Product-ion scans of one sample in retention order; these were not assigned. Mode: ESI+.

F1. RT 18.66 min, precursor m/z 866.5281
strong (>30%): 86.095 184.073 683.464
medium (5-30%): 71.073 91.052 124.998 146.982 807.453
weak (<5%): 67.054

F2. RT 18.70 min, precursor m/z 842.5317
strong (>30%): 86.095 184.073
medium (5-30%): 124.998 659.464
weak (<5%): 60.081

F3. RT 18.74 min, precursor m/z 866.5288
strong (>30%): 86.095 184.073 683.464
medium (5-30%): 71.073 91.052 124.998 146.982 807.454
weak (<5%): 67.054

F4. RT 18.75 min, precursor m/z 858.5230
strong (>30%): 86.095 184.073
medium (5-30%): 124.998 146.982 675.457 675.494
weak (<5%): 60.081 587.370

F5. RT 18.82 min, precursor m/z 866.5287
strong (>30%): 86.095 184.073 683.464
medium (5-30%): 71.073 91.052 124.998 146.982 807.455
weak (<5%): 67.054

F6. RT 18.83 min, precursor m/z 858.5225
strong (>30%): 86.095 184.073
medium (5-30%): 124.998 675.458
weak (<5%): 60.081 146.982 675.495

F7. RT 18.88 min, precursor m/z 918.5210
strong (>30%): 86.095 146.982 667.469
medium (5-30%): 67.054 71.073 79.054 91.052 184.073 645.487 791.461 850.535
weak (<5%): 81.069 93.066 105.065 735.479

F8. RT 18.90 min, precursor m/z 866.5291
strong (>30%): 86.095 184.073 683.463
medium (5-30%): 71.073 91.052 124.998 146.982 807.455
weak (<5%): 67.054

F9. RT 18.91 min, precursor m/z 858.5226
strong (>30%): 86.095 184.073
medium (5-30%): 124.998 146.982 675.457 675.494
weak (<5%): 60.081

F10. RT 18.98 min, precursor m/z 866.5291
strong (>30%): 86.095 184.073 683.464
medium (5-30%): 71.073 91.052 124.998 146.982 807.454
weak (<5%): 67.054 79.054

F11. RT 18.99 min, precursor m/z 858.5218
strong (>30%): 86.095 184.073
medium (5-30%): 124.998 146.982 675.457 675.493
weak (<5%): 60.081

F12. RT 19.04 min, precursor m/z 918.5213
strong (>30%): 86.095 146.982 667.469
medium (5-30%): 67.054 71.073 79.054 91.052 93.066 184.073 645.487 791.461 850.535
weak (<5%): 105.065

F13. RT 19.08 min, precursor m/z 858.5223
strong (>30%): 86.095 184.073
medium (5-30%): 124.998 146.982 675.458 675.494
weak (<5%): 60.081

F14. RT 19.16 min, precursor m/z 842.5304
strong (>30%): 86.095 184.073
medium (5-30%): 124.998 659.463
weak (<5%): 60.081

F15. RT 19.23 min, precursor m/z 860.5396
strong (>30%): 184.073
medium (5-30%): 86.095 124.998 677.473
weak (<5%): 60.081 146.982

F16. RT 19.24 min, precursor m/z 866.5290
strong (>30%): 86.095 184.073 683.463
medium (5-30%): 71.073 91.052 124.998 146.982 807.454
weak (<5%): 67.054

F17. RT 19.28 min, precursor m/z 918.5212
strong (>30%): 86.095 146.982 667.469 791.461
medium (5-30%): 67.054 71.073 79.054 91.052 184.073 645.487 850.535
weak (<5%): 93.066 105.065

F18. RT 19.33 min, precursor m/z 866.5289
strong (>30%): 86.095 184.073 683.463
medium (5-30%): 71.073 91.052 124.998 146.982 807.453
weak (<5%): 67.054

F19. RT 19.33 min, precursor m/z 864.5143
strong (>30%): 86.095 184.073 681.447
medium (5-30%): 71.073 91.052 124.998 146.982 805.441
weak (<5%): 681.503

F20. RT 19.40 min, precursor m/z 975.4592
strong (>30%): 337.024 581.243 637.305 659.287 660.290
medium (5-30%): 83.049 147.117 393.086 525.180 582.246 638.309 700.314 701.317
weak (<5%): 239.047 469.118 661.293

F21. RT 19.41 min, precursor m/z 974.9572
strong (>30%): 581.243 637.305 659.287
medium (5-30%): 83.049 147.117 337.024 393.086 525.180 582.246 638.308 660.290 700.313
weak (<5%): 239.047

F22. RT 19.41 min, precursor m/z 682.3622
strong (>30%): 83.048 184.073 337.023 499.339 581.242 637.305
medium (5-30%): 57.070 67.054 81.069 86.095 91.052 95.082 120.963 146.982 147.117 164.008 227.047 239.047 393.086 469.117 525.180 623.332

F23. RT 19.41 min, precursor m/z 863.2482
strong (>30%): 86.095 90.974 158.964 184.073 226.951 659.286
medium (5-30%): 124.998 146.982 185.077 680.457 680.493 700.313

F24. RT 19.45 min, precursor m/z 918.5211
strong (>30%): 86.095 146.982 667.469
medium (5-30%): 67.054 71.073 79.054 91.052 93.066 184.073 645.487 791.461 850.535
weak (<5%): 81.069 105.065

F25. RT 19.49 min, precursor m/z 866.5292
strong (>30%): 86.095 184.073 683.463
medium (5-30%): 71.073 91.052 124.998 146.982 807.454
weak (<5%): 79.054

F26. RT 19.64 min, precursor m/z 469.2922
strong (>30%): 343.224 469.292
medium (5-30%): 384.251
weak (<5%): 313.214

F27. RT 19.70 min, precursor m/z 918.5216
strong (>30%): 86.095 146.982 667.469
medium (5-30%): 67.054 71.073 79.054 91.052 93.066 184.073 645.487 791.461 850.535
weak (<5%): 81.069 95.082 105.065

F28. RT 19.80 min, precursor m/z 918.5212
strong (>30%): 86.095 146.982 667.469 791.461
medium (5-30%): 67.054 71.073 79.054 91.052 184.073 645.487 850.535
weak (<5%): 93.066 105.065

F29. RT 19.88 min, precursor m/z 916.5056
strong (>30%): 86.095 146.982 665.453
medium (5-30%): 67.054 71.073 79.054 91.052 93.066 184.073 789.445 848.519
weak (<5%): 105.065 643.471

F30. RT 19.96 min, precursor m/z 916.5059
strong (>30%): 86.095 146.982 665.454
medium (5-30%): 67.054 71.073 79.054 91.052 184.073 789.446 848.519
weak (<5%): 81.069 93.067 105.065 131.085 643.472

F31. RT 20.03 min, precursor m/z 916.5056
strong (>30%): 86.095 146.982 665.454
medium (5-30%): 67.054 71.073 79.054 91.052 93.066 184.073 789.446 848.519
weak (<5%): 105.065 643.472

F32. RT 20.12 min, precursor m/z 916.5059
strong (>30%): 86.095 146.982 665.453
medium (5-30%): 67.054 71.073 79.054 91.052 789.446 848.519
weak (<5%): 93.066 105.065 643.472

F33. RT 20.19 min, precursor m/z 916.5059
strong (>30%): 86.095 146.982 665.453
medium (5-30%): 71.073 79.054 91.052 789.446 848.519
weak (<5%): 67.054 93.066 643.472

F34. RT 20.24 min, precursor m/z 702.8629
strong (>30%): 90.974 226.951
medium (5-30%): 158.964 362.926

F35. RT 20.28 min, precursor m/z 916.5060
strong (>30%): 86.095 146.982 665.453
medium (5-30%): 67.054 71.073 79.054 91.052 789.446 848.519
weak (<5%): 93.066 105.065 131.085 643.472

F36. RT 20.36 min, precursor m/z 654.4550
strong (>30%): 654.455
medium (5-30%): 226.069 410.251 637.305
weak (<5%): 57.070 83.049 84.043 144.066 147.117 337.024 392.241 393.086 525.181

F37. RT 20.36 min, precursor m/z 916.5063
strong (>30%): 86.095 665.453
medium (5-30%): 67.054 79.054 91.052 146.982 789.446 848.519
weak (<5%): 71.073 93.066 105.065 643.472

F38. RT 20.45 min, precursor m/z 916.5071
strong (>30%): 86.095 665.454
medium (5-30%): 67.054 71.073 79.054 91.052 146.982 789.446 848.519
weak (<5%): 93.066 105.065 643.472

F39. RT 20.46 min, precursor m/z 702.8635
strong (>30%): 90.974 226.951
medium (5-30%): 158.964 362.926
weak (<5%): 294.939

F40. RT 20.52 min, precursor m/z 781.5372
strong (>30%): 425.230 493.292 613.386 749.511 763.527 781.537
medium (5-30%): 95.082 218.055 257.078 272.102 340.165 357.167 475.282 543.344 545.324 561.355 587.371 597.355 629.418 681.448 695.465 723.496

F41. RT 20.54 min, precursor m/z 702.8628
strong (>30%): 90.974 226.951
medium (5-30%): 158.964 362.926
weak (<5%): 294.939

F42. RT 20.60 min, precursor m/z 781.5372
strong (>30%): 425.230 493.292 545.324 613.386 681.449 763.527 781.537
medium (5-30%): 218.055 257.078 272.102 340.165 357.167 407.219 475.282 519.308 543.344 561.355 587.370 629.417 655.432 723.495 749.511

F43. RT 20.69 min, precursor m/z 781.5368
strong (>30%): 545.323 763.526 781.536
medium (5-30%): 218.055 257.078 272.102 357.167 425.229 493.292 519.308 561.354 613.386 627.401 655.431 681.448 749.510
weak (<5%): 219.063 325.141 340.164 407.219 543.344 629.417

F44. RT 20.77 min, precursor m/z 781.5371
strong (>30%): 763.526 781.536
medium (5-30%): 218.055 257.078 272.102 425.230 493.292 519.308 545.323 561.354 681.448
weak (<5%): 325.141 340.165 357.167 475.282 543.344 575.371 613.387 629.418 643.433 655.431 749.511

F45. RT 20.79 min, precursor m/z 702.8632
strong (>30%): 90.974 226.951
medium (5-30%): 158.964 362.926

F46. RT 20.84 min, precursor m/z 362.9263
strong (>30%): 90.974 158.964
medium (5-30%): 157.101 183.117 195.117 209.132 211.148 223.148 226.951 250.171
weak (<5%): 69.070 235.148 251.179

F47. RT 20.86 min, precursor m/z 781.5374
strong (>30%): 781.536
medium (5-30%): 91.055 218.055 257.078 272.102 425.230 493.292 545.324 681.449 763.527
weak (<5%): 95.082 219.062 225.043 273.110 325.141 340.165 357.167 475.282 507.308 519.308 561.355 711.496

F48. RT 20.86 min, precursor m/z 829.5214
strong (>30%): 184.073 425.193 829.521
medium (5-30%): 86.095 124.998 185.077 243.063 257.078 341.136 409.199 423.214 441.225 477.261 493.256 561.319 661.370 697.442 713.438 729.433 779.484 797.495 811.511

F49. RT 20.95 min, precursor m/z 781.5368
strong (>30%): 477.261 763.527 781.536
medium (5-30%): 81.070 218.055 257.078 357.167 425.230 451.245 559.340
weak (<5%): 272.102 325.141

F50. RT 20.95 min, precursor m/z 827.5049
strong (>30%): 184.073 341.136 491.240 827.503
medium (5-30%): 67.054 81.069 86.095 124.998 185.077 257.078 409.198 423.214 477.261 479.313 559.303 619.468 644.473 701.497 727.418 777.469 795.480 809.495

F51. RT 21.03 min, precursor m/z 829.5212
strong (>30%): 184.073 341.136 493.256 811.511 829.521
medium (5-30%): 81.069 86.095 124.998 185.077 243.063 257.079 357.131 409.199 425.194 477.261 545.323 561.318 629.381 661.371 729.432 779.486 797.495

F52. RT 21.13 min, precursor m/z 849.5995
strong (>30%): 681.449 831.589 849.599
medium (5-30%): 257.078 357.167 425.230 493.292 561.355 613.386 655.433 817.574
weak (<5%): 81.069 146.982 218.055 272.102 475.282 543.344 587.370 666.457 697.480 763.526 791.558

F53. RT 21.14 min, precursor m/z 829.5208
strong (>30%): 184.073 409.199 425.194 829.520
medium (5-30%): 81.069 86.095 95.082 231.063 257.078 274.081 341.136 357.131 493.256 545.324 593.308 629.381 697.443 703.514 713.438 729.432 797.494 811.511

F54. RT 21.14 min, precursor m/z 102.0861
strong (>30%): 58.065 102.086
medium (5-30%): 59.073 74.097 87.066
weak (<5%): 60.081 72.081 74.060

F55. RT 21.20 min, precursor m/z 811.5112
strong (>30%): 793.501 811.511
medium (5-30%): 257.078 341.136 409.199 477.261 493.256 507.272 545.324 627.365 695.428 711.424 779.485
weak (<5%): 95.082 371.147 395.256 423.214 463.318 491.241 561.318 603.438 643.360

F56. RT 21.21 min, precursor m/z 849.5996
strong (>30%): 681.448 831.589 849.599
medium (5-30%): 257.078 272.102 357.167 425.230 493.292 561.355 587.370 613.386 655.433 666.457 697.479 791.558 817.573
weak (<5%): 146.982 218.055 475.282 543.344 629.417 749.511

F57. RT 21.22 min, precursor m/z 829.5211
strong (>30%): 184.073 341.136 425.193 797.495 811.510 829.519
medium (5-30%): 81.069 95.082 231.063 274.081 357.131 409.199 441.189 493.256 509.251 561.319 593.308 627.401 629.382 697.443 703.512 779.484

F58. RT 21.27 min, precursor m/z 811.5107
strong (>30%): 793.501 811.511
medium (5-30%): 81.069 341.136 409.199 425.193 463.318 477.261 493.256 545.324 603.438 643.360 695.427 711.423 779.485
weak (<5%): 250.253 257.078 395.255 423.214 507.272 559.303 561.319

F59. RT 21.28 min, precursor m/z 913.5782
strong (>30%): 409.199 477.261
medium (5-30%): 257.078 297.183 341.136 383.183 395.183 425.194 451.246 491.277 559.303 577.313 627.365 645.376 695.428 713.438 863.542 881.551 895.565 913.577
weak (<5%): 229.120 493.256

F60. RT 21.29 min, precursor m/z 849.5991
strong (>30%): 613.386 831.589 849.599
medium (5-30%): 257.078 272.102 357.167 425.230 493.292 561.355 587.370 629.417 681.449 697.479 749.511 791.558 817.573
weak (<5%): 218.055 475.282 543.344 611.407 655.433 723.495

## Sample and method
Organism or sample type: Caenorhabditis elegans
MS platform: Q Exactive HF
Genotype: cest-33 mutant
Material: worm body (endo-metabolome)
Method: positive ion mode
Title: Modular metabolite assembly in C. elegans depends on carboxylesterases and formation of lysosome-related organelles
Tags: metabolomics, C. elegans, carboxylesterase, biosynthesis, Lysosome related organelles, Gut granules
